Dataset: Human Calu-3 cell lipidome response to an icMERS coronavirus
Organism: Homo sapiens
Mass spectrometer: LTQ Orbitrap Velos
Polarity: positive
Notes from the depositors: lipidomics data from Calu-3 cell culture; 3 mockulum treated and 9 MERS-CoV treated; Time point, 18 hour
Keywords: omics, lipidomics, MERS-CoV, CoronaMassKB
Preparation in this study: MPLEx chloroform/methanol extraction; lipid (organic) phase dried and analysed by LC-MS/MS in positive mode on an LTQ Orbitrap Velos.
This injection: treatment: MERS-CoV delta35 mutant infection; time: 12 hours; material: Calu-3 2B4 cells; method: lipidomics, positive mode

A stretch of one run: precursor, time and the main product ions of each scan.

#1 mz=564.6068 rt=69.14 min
strong (>30%): 548.783

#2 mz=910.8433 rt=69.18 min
strong (>30%): 893.863 893.021 852.883 850.865 635.685 634.685 581.609
medium (5-30%): 892.023 877.700 876.003 863.787 851.764 847.704 833.797 825.847 805.930 791.877 777.889 749.899 735.878 655.623 651.663 633.655 629.645 611.546 610.663 609.659 583.581 580.561 579.717 563.655 562.700 507.620 469.426 451.658 441.468

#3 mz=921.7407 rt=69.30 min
strong (>30%): 904.820 576.562 575.562
medium (5-30%): 903.866 650.592 649.597 622.545 621.538 311.233
weak (<5%): 293.213

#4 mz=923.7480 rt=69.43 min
strong (>30%): 906.813 578.559 577.567 576.586
medium (5-30%): 905.867 905.045 888.862 863.631 838.692 652.644 651.658 650.675 649.644 625.576 624.554 623.671 622.642 575.568 312.238 311.227
weak (<5%): 864.760 626.706 553.759 294.248

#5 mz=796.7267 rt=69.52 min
strong (>30%): 551.555 550.560 549.594 524.543 523.540 522.544 496.521
medium (5-30%): 779.764 778.800 579.609 578.607 577.590 525.541 521.531 497.521 495.536
weak (<5%): 737.624

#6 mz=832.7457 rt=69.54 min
strong (>30%): 815.895 575.598 561.580 559.566 547.581 535.581 533.579 523.581 184.020
medium (5-30%): 815.189 797.912 691.793 603.685 591.669 589.683 587.633 577.634 573.611 563.630 551.618 549.592 545.618 537.595 521.544 509.610 495.595 185.026
weak (<5%): 615.765 186.092

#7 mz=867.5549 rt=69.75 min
strong (>30%): 850.018 808.781 807.700 782.642 493.577 492.595 491.515 475.657 474.581 473.575
medium (5-30%): 850.917 849.061 823.828 811.891 809.786 743.796 683.799 639.704 613.600 611.573 610.647 585.098 580.770 579.857 552.603 551.682 523.689 342.011 341.073 339.969 313.253
weak (<5%): 625.652 537.461 377.337 376.448 362.735

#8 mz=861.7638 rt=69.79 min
strong (>30%): 844.783 843.785 605.694
medium (5-30%): 826.935 805.768 803.897 801.949 785.312 771.437 737.811 720.690 688.010 676.669 649.725 606.758 605.007 603.684 591.693 590.609 587.775 579.679 577.689 574.478 565.758 564.597 562.631 551.668 550.458 549.480 539.676 538.421 510.600 505.569 339.231 313.370 184.101

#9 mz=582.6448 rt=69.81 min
strong (>30%): 563.809
medium (5-30%): 564.786

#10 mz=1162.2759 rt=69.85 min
strong (>30%): 582.694 581.807 580.934

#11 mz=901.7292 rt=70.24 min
strong (>30%): 884.872 883.921 645.616 573.602
medium (5-30%): 866.907 673.651 655.713 629.763 628.682 627.676 626.642 623.689 617.565 604.725 603.726 602.615 601.637 600.610 580.707 579.627 578.617 577.603 553.602 552.622 551.626 550.643 351.277
weak (<5%): 883.077 865.911 549.597

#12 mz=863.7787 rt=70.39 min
strong (>30%): 835.555 739.546 672.414 577.479 577.433 551.489 534.087 461.957 412.192 324.253 313.254 180.794 118.059 95.085 92.962

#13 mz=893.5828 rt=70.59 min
strong (>30%): 519.557 501.542
medium (5-30%): 876.030 637.606 340.023
weak (<5%): 876.749 636.684 611.541

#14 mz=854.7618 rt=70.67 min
strong (>30%): 838.895 598.617 597.562 572.586 510.624
medium (5-30%): 838.013 626.729 610.670 601.614 600.687 599.633 575.646 574.621 573.585 571.600

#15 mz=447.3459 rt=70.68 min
strong (>30%): 307.197 289.119 141.076
medium (5-30%): 148.988 99.047 85.074

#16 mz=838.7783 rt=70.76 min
strong (>30%): 579.591 578.604 565.572 564.601 539.554 538.586
medium (5-30%): 821.823 593.601 592.613 577.621 567.591 566.582 563.614 553.584 552.596 551.581 550.576 549.585 537.563 525.562 524.577
weak (<5%): 591.661 536.540

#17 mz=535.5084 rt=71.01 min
strong (>30%): 517.680 481.583 307.309 281.285
medium (5-30%): 518.812 477.306 475.573 313.384 299.315 289.348 285.323 279.304 263.283 261.330 255.267 247.308 237.265 225.258 219.259 205.217 193.211 191.192 181.216 177.151 165.156 163.179 155.057 151.113 149.109 141.093 137.166 135.049 125.097 123.070 121.115 98.971

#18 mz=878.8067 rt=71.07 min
strong (>30%): 605.666 604.691 579.647 578.670 577.688
medium (5-30%): 861.909 603.631

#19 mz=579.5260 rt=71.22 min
strong (>30%): 266.265 265.274 240.245 239.256
medium (5-30%): 504.602 322.343 321.317 314.317 313.347 267.251 248.258 247.244 222.232 165.146 163.109 151.094 149.090 137.073 136.072 135.055 123.079 121.071
weak (<5%): 522.627 238.295 237.220 166.211 152.143 150.170 125.060

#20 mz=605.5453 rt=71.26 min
strong (>30%): 266.287 265.305
medium (5-30%): 548.681 531.633 530.631 341.369 340.369 339.359 322.346 321.333 293.328 267.278 248.279 247.275 165.133 163.122 151.124 149.116 135.083
weak (<5%): 323.330 249.272 150.111 137.102

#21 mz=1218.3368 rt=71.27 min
strong (>30%): 610.722 609.774 608.871

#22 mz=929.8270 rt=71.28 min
strong (>30%): 912.889 911.823 630.620 629.638 607.620 606.626
medium (5-30%): 894.968 655.648 632.624 631.621 628.582 627.590 626.602 608.634 605.639 604.611 603.616 602.611 601.602 581.656
weak (<5%): 288.227

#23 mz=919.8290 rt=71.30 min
strong (>30%): 902.020 863.836 603.759 577.644
medium (5-30%): 902.912 901.042 887.752 861.981 859.885 807.953 709.702 677.707 664.741 663.807 649.757 639.686 637.732 636.626 635.700 634.835 620.703 619.574 615.830 613.741 605.657 597.614 591.841 590.743 589.842 587.752 578.583 575.749 562.513 560.704 551.643 313.361

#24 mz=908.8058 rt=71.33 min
strong (>30%): 891.835 625.607 563.600
medium (5-30%): 651.606 649.565 626.606 609.605

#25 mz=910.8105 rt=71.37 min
strong (>30%): 894.011 628.526 627.524 626.519 625.516 605.542 604.537 529.698 285.224 184.073
medium (5-30%): 797.728 652.254 467.998 398.981 395.978 377.668 354.140 319.753 305.968 257.835 227.998 196.238 115.980

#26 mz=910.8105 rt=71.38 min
strong (>30%): 893.888 653.620 652.661 627.624 565.635 564.639 563.632
medium (5-30%): 892.951 651.638 628.585 626.633 625.639 611.623 610.695 311.228
weak (<5%): 892.000 650.633 629.771 605.683 313.298 312.270

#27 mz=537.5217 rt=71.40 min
strong (>30%): 519.967 297.274 281.259
medium (5-30%): 520.885 504.320 482.663 479.469 299.308 291.337 282.306 263.234 239.301 169.125 155.142 141.133 137.102 127.127 123.086 113.125
weak (<5%): 465.382 207.261 179.148

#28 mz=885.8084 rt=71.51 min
strong (>30%): 868.841 601.594 538.586
medium (5-30%): 867.936 629.628 628.600 627.598 626.627 612.616 611.631 603.610 579.569 537.590 536.588 527.504 289.234

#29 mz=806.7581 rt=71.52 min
strong (>30%): 184.073
medium (5-30%): 186.078 185.077

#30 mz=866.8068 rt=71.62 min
strong (>30%): 611.612 537.591
medium (5-30%): 849.830 627.621 625.591 594.625 593.623 592.671 580.630 579.638 578.620 568.612 567.617 566.638 565.596 313.268
weak (<5%): 850.909 581.647 564.602 369.332

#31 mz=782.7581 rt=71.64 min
strong (>30%): 184.073
medium (5-30%): 599.502 598.370 583.575 577.522 556.538 547.625 525.261 465.157 431.852 381.844 308.774 288.133 139.921
weak (<5%): 307.723

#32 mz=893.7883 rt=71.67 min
strong (>30%): 611.650 563.650
medium (5-30%): 876.985 875.871 653.631 651.646 637.666 620.678 619.667 607.676 606.768 605.666 594.668 593.646 592.665 591.665 590.691 579.758 578.776 369.331 313.299
weak (<5%): 604.693 580.745 577.629 295.325

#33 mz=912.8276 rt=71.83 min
strong (>30%): 895.869 894.918 655.611 629.602 628.608 627.616 626.601 287.171
medium (5-30%): 893.941 852.773 656.674 654.643 653.660 630.618 625.602 608.711 607.598 606.679 605.708 601.650 600.658 599.612 580.665 579.697 565.614 564.700 341.352 315.336 288.179 269.206
weak (<5%): 604.714 602.668 591.701 343.237 342.334

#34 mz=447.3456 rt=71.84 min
strong (>30%): 307.215 289.127 141.062
medium (5-30%): 148.973 99.039 85.065

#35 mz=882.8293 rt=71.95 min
strong (>30%): 609.647 608.636 607.637 599.565 583.620 582.617 581.621 580.604 579.615
medium (5-30%): 865.905 627.629 606.634 601.625 578.601 577.680 553.693 552.592 551.569
weak (<5%): 865.008 605.600 554.591

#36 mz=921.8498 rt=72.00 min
strong (>30%): 903.929 865.917 639.624 622.710 621.659 593.606 592.654 591.637 589.658 311.175
medium (5-30%): 904.897 902.911 863.878 665.689 653.676 652.550 650.690 647.694 638.625 637.644 636.703 634.673 633.688 632.729 620.701 619.619 606.621 605.589 594.609 583.472 579.584 578.573 577.644 313.121 312.219 293.249

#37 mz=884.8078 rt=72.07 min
strong (>30%): 627.648 599.597
medium (5-30%): 867.983 628.646 602.649 601.652 600.625 240.273

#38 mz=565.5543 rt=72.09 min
strong (>30%): 325.328 309.291 281.251 253.250 155.067
medium (5-30%): 548.551 547.633 509.191 505.517 347.319 308.323 307.373 299.240 297.280 291.332 285.304 282.279 267.301 263.320 257.147 252.318 251.163 239.187 225.213 211.142 207.160 197.109 183.109 169.094 165.168 151.060 141.022 137.042 127.021 123.051 113.113

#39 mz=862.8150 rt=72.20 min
strong (>30%): 594.651 589.524 577.526 563.502
medium (5-30%): 710.790 684.882 443.103 437.430 371.815 184.073 126.883 109.100

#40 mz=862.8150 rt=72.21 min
strong (>30%): 845.955 605.670 589.665 577.632 563.661
medium (5-30%): 845.136 604.690 603.667 594.778 591.787 579.689 578.647 575.597 240.287
weak (<5%): 241.270
